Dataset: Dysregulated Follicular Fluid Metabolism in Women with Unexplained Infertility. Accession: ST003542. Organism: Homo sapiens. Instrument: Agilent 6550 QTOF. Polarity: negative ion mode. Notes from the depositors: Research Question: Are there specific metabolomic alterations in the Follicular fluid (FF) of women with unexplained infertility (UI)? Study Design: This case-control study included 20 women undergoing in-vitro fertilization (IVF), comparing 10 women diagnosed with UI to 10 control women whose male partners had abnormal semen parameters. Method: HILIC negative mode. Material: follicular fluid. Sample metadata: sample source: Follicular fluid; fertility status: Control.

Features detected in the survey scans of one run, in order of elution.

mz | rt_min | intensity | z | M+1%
700.5897 | 17.18 | 7.6e2 | - | -
862.6353 | 17.18 | 7.1e2 | - | -
703.4795 | 17.18 | 6.6e2 | - | -
618.0627 | 17.18 | 6.2e2 | - | -
380.9756 | 17.18 | 6.1e2 | - | -
432.1262 | 17.18 | 5.9e2 | - | -
686.5892 | 17.22 | 1.7e3 | 1 | 38
371.0957 | 17.22 | 1.4e3 | - | -
516.5547 | 17.22 | 1.2e3 | - | -
193.0474 | 17.22 | 1.2e3 | - | -
471.1574 | 17.22 | 1.1e3 | - | -
177.0320 | 17.22 | 1.1e3 | - | -
313.1586 | 17.22 | 1.0e3 | - | -
245.0903 | 17.22 | 9.3e2 | - | -
708.5778 | 17.22 | 8.9e2 | - | -
530.1958 | 17.22 | 8.6e2 | - | -
717.4965 | 17.22 | 7.5e2 | - | -
515.5526 | 17.22 | 7.2e2 | - | -
746.6212 | 17.22 | 6.7e2 | - | -
215.0068 | 17.22 | 5.7e2 | - | -
275.0467 | 17.28 | 1.4e3 | - | -
333.0961 | 17.28 | 1.3e3 | - | -
242.1689 | 17.28 | 1.3e3 | - | -
801.1120 | 17.28 | 1.0e3 | - | -
414.1221 | 17.28 | 1.0e3 | - | -
290.0564 | 17.28 | 1.0e3 | - | -
421.1456 | 17.28 | 9.6e2 | - | -
174.9413 | 17.28 | 8.3e2 | - | -
669.4449 | 17.28 | 8.0e2 | - | -
731.5123 | 17.28 | 7.3e2 | - | -
726.0827 | 17.28 | 7.0e2 | - | -
702.5969 | 17.28 | 6.5e2 | - | -
152.0310 | 17.28 | 6.2e2 | - | -
445.1697 | 17.28 | 5.3e2 | - | -
401.1222 | 17.28 | 5.2e2 | - | -
312.9862 | 17.28 | 5.1e2 | - | -
489.2645 | 17.32 | 1.6e3 | 1 | 42
773.5536 | 17.32 | 1.4e3 | 1 | 56
391.0910 | 17.32 | 1.0e3 | - | -
232.0580 | 17.32 | 9.0e2 | - | -
321.0722 | 17.32 | 9.0e2 | - | -
374.0802 | 17.32 | 8.2e2 | - | -
375.0908 | 17.32 | 7.5e2 | - | -
425.0732 | 17.32 | 7.4e2 | - | -
745.5190 | 17.32 | 7.2e2 | - | -
318.0881 | 17.32 | 7.1e2 | - | -
528.2113 | 17.32 | 5.5e2 | - | -
389.1052 | 17.36 | 1.6e3 | - | -
710.0846 | 17.36 | 1.1e3 | - | -
515.0504 | 17.36 | 8.0e2 | - | -
220.0583 | 17.36 | 8.0e2 | - | -
174.0540 | 17.36 | 7.8e2 | - | -
137.8863 | 17.36 | 7.6e2 | - | -
485.1705 | 17.36 | 7.6e2 | - | -
249.9686 | 17.36 | 6.6e2 | - | -
339.0227 | 17.36 | 6.6e2 | - | -
465.2966 | 17.36 | 6.5e2 | - | -
728.6155 | 17.36 | 6.3e2 | - | -
370.1097 | 17.36 | 6.0e2 | - | -
774.6612 | 17.36 | 4.8e2 | - | -
321.2017 | 17.40 | 1.3e3 | - | -
836.7041 | 17.40 | 8.6e2 | - | -
834.6910 | 17.40 | 8.5e2 | - | -
365.0400 | 17.40 | 8.4e2 | - | -
332.0637 | 17.40 | 7.8e2 | - | -
801.5817 | 17.40 | 7.1e2 | - | -
289.0601 | 17.40 | 7.1e2 | - | -
341.1865 | 17.40 | 7.0e2 | - | -
153.0144 | 17.45 | 1.5e3 | - | -
310.9826 | 17.45 | 8.7e2 | - | -
195.9000 | 17.45 | 5.4e2 | - | -
465.0545 | 17.47 | 9.7e2 | - | -
774.1379 | 17.47 | 7.2e2 | - | -
810.6947 | 17.47 | 5.5e2 | - | -
257.0621 | 17.49 | 1.4e3 | - | -
374.0778 | 17.49 | 9.9e2 | - | -
445.0585 | 17.53 | 6.7e2 | - | -
386.1376 | 17.53 | 6.4e2 | - | -
198.9485 | 17.57 | 1.2e3 | - | -
889.6880 | 17.57 | 9.0e2 | 1 | 76
915.6994 | 17.57 | 7.9e2 | 1 | 74
942.7858 | 17.57 | 6.6e2 | - | -
913.6912 | 17.57 | 4.9e2 | - | -
685.0132 | 17.57 | 4.7e2 | - | -
162.9994 | 17.59 | 1.2e3 | - | -
375.2648 | 17.59 | 7.4e2 | - | -
968.8065 | 17.59 | 6.9e2 | - | -
307.0247 | 17.59 | 5.3e2 | - | -
516.0384 | 17.59 | 5.3e2 | - | -
944.7965 | 17.60 | 1.5e3 | 1 | 59
918.7867 | 17.60 | 9.1e2 | 1 | 61
917.7185 | 17.60 | 7.3e2 | 1 | 79
932.8010 | 17.60 | 6.0e2 | - | -
970.8140 | 17.60 | 5.7e2 | - | -
893.7115 | 17.62 | 1.5e3 | - | -
920.7945 | 17.62 | 1.1e3 | 1 | 65
403.2967 | 17.62 | 1.1e3 | - | -
547.0656 | 17.62 | 9.2e2 | - | -
177.8975 | 17.62 | 8.4e2 | - | -
919.7364 | 17.62 | 6.0e2 | - | -
109.0257 | 17.66 | 8.3e2 | - | -
270.0343 | 17.66 | 5.8e2 | - | -
731.0082 | 17.66 | 5.2e2 | - | -
210.9256 | 17.67 | 1.0e3 | - | -
922.8096 | 17.67 | 9.5e2 | 1 | 59
147.0046 | 17.67 | 7.9e2 | - | -
314.0228 | 17.67 | 4.9e2 | - | -
797.0202 | 17.67 | 4.6e2 | - | -
771.0135 | 17.67 | 4.6e2 | - | -
894.7145 | 17.72 | 9.2e2 | 1 | 81
214.9076 | 17.72 | 8.7e2 | - | -
617.0420 | 17.72 | 8.2e2 | - | -
465.0520 | 17.72 | 7.6e2 | - | -
174.9469 | 17.72 | 7.2e2 | - | -
934.8079 | 17.72 | 5.3e2 | - | -
715.0046 | 17.72 | 4.6e2 | - | -
607.0037 | 17.72 | 4.6e2 | - | -
292.8836 | 17.75 | 1.7e3 | - | -
233.9182 | 17.75 | 1.5e3 | - | -
391.0858 | 17.75 | 8.3e2 | - | -
258.9148 | 17.75 | 6.3e2 | - | -
370.8603 | 17.75 | 5.6e2 | - | -
699.0106 | 17.75 | 5.6e2 | - | -
844.9950 | 17.75 | 5.5e2 | - | -
215.0012 | 17.75 | 5.5e2 | - | -
813.1276 | 17.75 | 5.5e2 | - | -
310.8963 | 17.75 | 5.5e2 | - | -
737.0055 | 17.75 | 5.4e2 | - | -
803.0149 | 17.75 | 5.3e2 | - | -
675.0021 | 17.75 | 5.2e2 | - | -
670.9902 | 17.75 | 5.1e2 | - | -
676.9937 | 17.75 | 4.6e2 | - | -
327.0169 | 17.77 | 1.4e3 | - | -
288.9012 | 17.77 | 1.2e3 | - | -
298.0276 | 17.77 | 9.0e2 | - | -
850.6465 | 17.77 | 7.0e2 | - | -
769.0082 | 17.77 | 6.2e2 | - | -
268.8949 | 17.77 | 5.3e2 | - | -
556.9883 | 17.77 | 5.1e2 | - | -
443.0871 | 17.79 | 6.7e2 | - | -
304.0549 | 17.79 | 6.5e2 | - | -
272.8786 | 17.79 | 6.4e2 | - | -
332.0822 | 17.79 | 6.0e2 | - | -
772.9936 | 17.79 | 5.6e2 | - | -
848.9883 | 17.79 | 5.0e2 | - | -
895.0095 | 17.79 | 4.7e2 | - | -
142.9683 | 17.80 | 1.6e3 | - | -
773.1358 | 17.80 | 1.3e3 | - | -
390.1170 | 17.80 | 7.6e2 | - | -
370.1138 | 17.80 | 7.4e2 | - | -
312.1607 | 17.80 | 7.0e2 | - | -
724.0704 | 17.80 | 5.7e2 | - | -
387.0924 | 17.80 | 5.5e2 | - | -
667.0079 | 17.80 | 5.4e2 | - | -
818.9985 | 17.80 | 5.2e2 | - | -
100.9223 | 17.80 | 5.1e2 | - | -
419.0690 | 17.80 | 4.7e2 | - | -
754.9961 | 17.80 | 4.7e2 | - | -
117.9243 | 17.84 | 1.5e3 | - | -
327.1979 | 17.84 | 7.9e2 | - | -
123.9447 | 17.84 | 7.9e2 | - | -
473.1583 | 17.84 | 7.6e2 | - | -
365.0424 | 17.84 | 7.3e2 | - | -
863.0091 | 17.84 | 5.5e2 | - | -
851.6458 | 17.84 | 5.5e2 | - | -
665.0001 | 17.84 | 5.4e2 | - | -
742.9844 | 17.84 | 5.4e2 | - | -
833.0061 | 17.84 | 5.0e2 | - | -
744.9992 | 17.84 | 4.9e2 | - | -
864.9980 | 17.84 | 4.6e2 | - | -
342.0164 | 17.85 | 8.6e2 | - | -
827.0146 | 17.85 | 6.6e2 | - | -
638.9956 | 17.85 | 5.8e2 | - | -
118.9214 | 17.85 | 5.4e2 | - | -
854.9973 | 17.85 | 5.1e2 | - | -
752.9983 | 17.89 | 6.5e2 | - | -
173.8235 | 17.89 | 6.2e2 | - | -
724.9996 | 17.89 | 6.2e2 | - | -
409.2621 | 17.89 | 6.1e2 | - | -
802.1269 | 17.89 | 5.8e2 | - | -
323.0685 | 17.89 | 5.3e2 | - | -
875.0130 | 17.89 | 4.7e2 | - | -
114.9300 | 17.93 | 8.3e2 | - | -
702.9947 | 17.93 | 6.7e2 | - | -
784.9953 | 17.93 | 6.2e2 | - | -
843.1245 | 17.93 | 6.2e2 | - | -
868.9924 | 17.93 | 5.9e2 | - | -
193.9743 | 17.93 | 5.6e2 | - | -
766.9995 | 17.93 | 5.0e2 | - | -
658.9868 | 17.93 | 4.7e2 | - | -
640.9798 | 17.93 | 4.7e2 | - | -
636.9907 | 17.93 | 4.7e2 | - | -
442.1337 | 17.95 | 6.0e2 | - | -
489.1473 | 17.95 | 5.8e2 | - | -
806.9977 | 17.95 | 5.8e2 | - | -
788.9958 | 17.95 | 5.6e2 | - | -
340.0384 | 17.95 | 5.4e2 | - | -
714.9943 | 17.95 | 5.3e2 | - | -
570.9871 | 17.95 | 5.2e2 | - | -
701.0031 | 17.95 | 4.9e2 | - | -
